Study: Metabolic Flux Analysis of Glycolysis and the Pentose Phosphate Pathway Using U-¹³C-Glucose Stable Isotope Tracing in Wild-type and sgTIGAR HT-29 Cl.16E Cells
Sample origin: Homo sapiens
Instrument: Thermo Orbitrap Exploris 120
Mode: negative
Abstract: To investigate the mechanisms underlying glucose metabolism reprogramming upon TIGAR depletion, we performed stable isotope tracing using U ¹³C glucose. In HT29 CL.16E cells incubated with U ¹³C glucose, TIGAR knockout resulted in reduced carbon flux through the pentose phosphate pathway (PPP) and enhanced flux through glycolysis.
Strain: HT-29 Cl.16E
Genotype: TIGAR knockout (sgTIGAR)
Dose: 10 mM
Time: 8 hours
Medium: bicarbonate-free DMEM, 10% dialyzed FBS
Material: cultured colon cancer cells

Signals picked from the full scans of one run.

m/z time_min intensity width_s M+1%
144.870 3.60 3.4e5 7 -
258.921 3.60 3.1e5 3 -
283.030 3.60 3.0e5 5 -
176.859 3.60 2.6e5 3 -
227.022 3.60 2.5e5 4 -
318.980 3.60 2.2e5 9 -
324.023 3.60 2.0e5 4 -
154.916 3.60 1.7e5 4 -
288.054 3.60 9.6e5 4 -
96.970 3.60 8.2e5 5 -
146.867 3.60 3.7e5 7 -
134.884 3.60 2.4e5 5 -
290.050 3.60 2.4e5 3 -
306.077 3.60 2.3e5 2 -
288.047 3.60 1.7e5 4 -
135.895 3.60 1.6e6 3 -
182.930 3.60 1.4e6 1 17
271.039 3.60 7.9e5 5 -
483.119 3.60 7.1e5 2 -
156.912 3.60 6.8e5 6 -
191.020 3.60 4.0e5 4 -
319.007 3.60 3.6e5 4 -
482.124 3.60 3.4e5 2 -
519.096 3.60 2.9e5 2 -
193.026 3.60 2.8e5 5 -
179.860 3.60 2.8e5 4 -
182.857 3.60 2.4e5 5 -
111.020 3.60 1.9e5 15 -
339.056 3.60 1.9e5 2 -
132.886 3.61 1.3e6 6 -
164.838 3.61 8.6e5 3 -
447.162 3.61 5.3e5 2 -
114.920 3.61 2.1e5 11 -
176.859 3.61 2.1e5 2 -
147.045 3.61 1.9e5 6 -
299.030 3.61 1.9e5 2 -
194.906 3.61 1.2e6 2 -
298.100 3.61 1.2e6 2 -
96.922 3.61 9.3e5 5 -
180.067 3.61 3.7e5 9 -
295.090 3.61 3.7e5 2 -
366.031 3.61 2.5e5 2 -
195.906 3.61 1.9e5 2 -
168.832 3.62 1.1e6 3 -
367.027 3.62 9.5e5 2 -
159.905 3.62 5.8e5 4 -
180.860 3.62 5.4e5 6 -
253.093 3.62 4.6e5 3 -
219.845 3.62 4.4e5 2 -
174.861 3.62 4.3e5 5 -
177.860 3.62 4.2e5 4 -
300.097 3.62 3.7e5 3 -
257.819 3.62 3.3e5 1 -
284.775 3.62 2.7e5 5 -
221.842 3.62 2.6e5 1 -
128.037 3.62 1.9e5 2 -
270.798 3.62 1.4e6 4 -
141.017 3.62 1.4e6 2 -
166.837 3.62 1.3e6 4 -
153.869 3.62 9.4e5 2 -
210.842 3.62 8.9e5 4 -
283.081 3.62 8.2e5 4 -
152.884 3.62 7.0e5 4 -
112.922 3.62 7.0e5 11 -
208.845 3.62 6.5e5 4 -
150.887 3.62 6.0e5 4 -
232.925 3.62 5.6e5 2 -
178.859 3.62 5.3e5 5 -
255.822 3.62 3.4e5 2 -
182.862 3.62 3.0e5 6 -
285.078 3.62 2.8e5 4 -
170.829 3.62 2.3e5 3 -
229.093 3.62 2.0e5 2 -
286.772 3.62 2.0e5 4 -
282.778 3.62 1.9e5 3 -
203.131 3.62 1.8e5 2 -
208.935 3.62 1.8e5 2 -
130.087 3.63 9.2e5 6 -
164.072 3.63 6.3e5 9 -
272.795 3.63 4.9e5 4 -
212.839 3.63 4.8e5 4 -
247.104 3.63 4.4e5 5 -
114.921 3.63 3.8e5 8 -
326.760 3.63 3.7e5 4 -
518.606 3.63 3.5e5 3 -
346.932 3.63 3.2e5 2 -
578.562 3.63 3.0e5 4 -
236.799 3.63 2.8e5 2 -
342.934 3.63 2.3e5 2 -
233.800 3.63 2.2e5 1 -
202.803 3.63 2.2e5 3 -
796.420 3.63 2.2e5 3 -
324.763 3.63 2.1e5 4 -
221.060 3.63 2.1e5 4 -
274.112 3.63 2.0e5 2 -
826.370 3.63 2.0e5 4 -
330.754 3.63 2.0e5 2 -
580.559 3.63 1.8e5 4 -
266.804 3.63 1.3e6 4 -
132.900 3.63 1.1e6 4 -
